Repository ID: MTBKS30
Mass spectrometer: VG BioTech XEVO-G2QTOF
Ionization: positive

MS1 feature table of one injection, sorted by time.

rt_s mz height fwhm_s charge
58 116.037 1.5e2 7 -
58 223.064 1.4e2 12 -
59 171.028 4.1e2 12 -
59 368.006 3.8e2 6 -
59 324.009 3.6e2 10 -
59 463.068 3.1e2 7 -
59 161.042 2.7e2 10 -
59 336.016 1.9e2 11 -
60 463.054 2.6e2 8 -
60 206.102 2.0e2 14 -
60 265.010 1.4e2 8 -
60 135.031 1.4e2 6 -
62 172.060 3.6e2 5 -
62 230.989 3.6e2 11 -
62 592.996 2.2e2 10 -
62 265.022 1.9e2 10 -
62 190.104 1.7e2 6 -
63 229.972 3.2e2 8 -
63 293.005 2.1e2 7 -
63 128.067 1.9e2 11 -
63 369.006 1.5e2 9 -
63 190.042 1.4e2 10 -
64 247.959 2.3e2 4 -
64 358.937 1.4e2 7 -
64 173.097 1.3e2 6 -
64 184.454 1.3e2 4 -
64 126.973 1.2e2 8 -
64 349.992 1.6e2 3 -
64 143.950 1.5e2 3 -
64 193.928 1.5e2 4 -
65 396.038 3.8e2 3 -
65 393.984 3.8e2 7 -
65 131.033 3.2e2 11 -
65 159.946 2.8e2 10 -
65 495.000 2.0e2 6 -
65 428.039 1.3e2 9 -
65 233.942 3.3e2 6 -
65 206.949 1.9e2 4 -
65 202.958 1.7e2 3 -
66 177.955 3.6e2 6 -
66 333.958 3.1e2 5 -
66 335.987 1.7e2 6 -
66 429.865 1.6e2 2 -
66 383.891 1.6e2 3 -
66 161.960 1.4e2 6 -
66 251.069 2.8e2 6 -
66 161.045 2.4e2 15 -
66 305.032 2.2e2 4 -
66 203.955 2.0e2 4 -
66 184.985 1.7e2 3 -
66 619.975 1.5e2 3 1
66 215.973 1.4e2 4 -
66 104.106 1.4e2 6 -
66 153.126 1.4e2 7 -
67 405.007 4.1e2 5 -
67 139.039 2.2e2 3 -
67 291.023 2.0e2 3 -
67 213.957 2.0e2 4 -
67 150.079 1.7e2 3 -
67 99.006 1.3e2 7 -
67 89.023 4.4e2 9 -
67 148.063 3.9e2 7 -
67 160.062 3.1e2 5 -
67 150.057 1.5e2 6 -
67 261.979 1.2e2 5 -
68 184.976 2.6e2 3 -
68 381.077 2.6e2 4 -
68 172.977 2.3e2 8 -
68 189.956 1.8e2 12 -
68 202.956 2.9e2 3 -
68 206.961 2.6e2 5 -
68 131.036 2.3e2 3 -
68 183.968 2.1e2 11 -
68 187.939 1.9e2 4 -
69 358.942 1.6e2 4 -
69 333.971 1.5e2 4 -
69 128.035 1.4e2 5 -
69 230.953 1.3e2 8 -
69 114.972 1.2e2 5 -
70 177.040 3.2e2 4 -
70 309.088 2.8e2 5 -
70 171.147 1.2e2 14 -
71 141.019 3.6e2 6 -
71 172.057 2.0e2 6 -
71 143.946 1.6e2 3 -
71 89.021 1.6e2 2 -
71 285.905 2.5e2 2 -
71 215.914 1.6e2 3 -
71 179.937 1.6e2 2 -
72 277.937 4.3e2 4 -
72 101.024 3.6e2 3 -
72 193.920 3.4e2 2 -
72 210.926 2.6e2 10 -
72 114.969 1.3e2 2 -
72 97.027 1.2e2 4 -
72 131.033 4.0e2 3 -
72 259.962 3.0e2 13 -
72 132.139 2.3e2 7 -
72 96.961 1.7e2 4 -
72 85.029 1.5e2 2 -
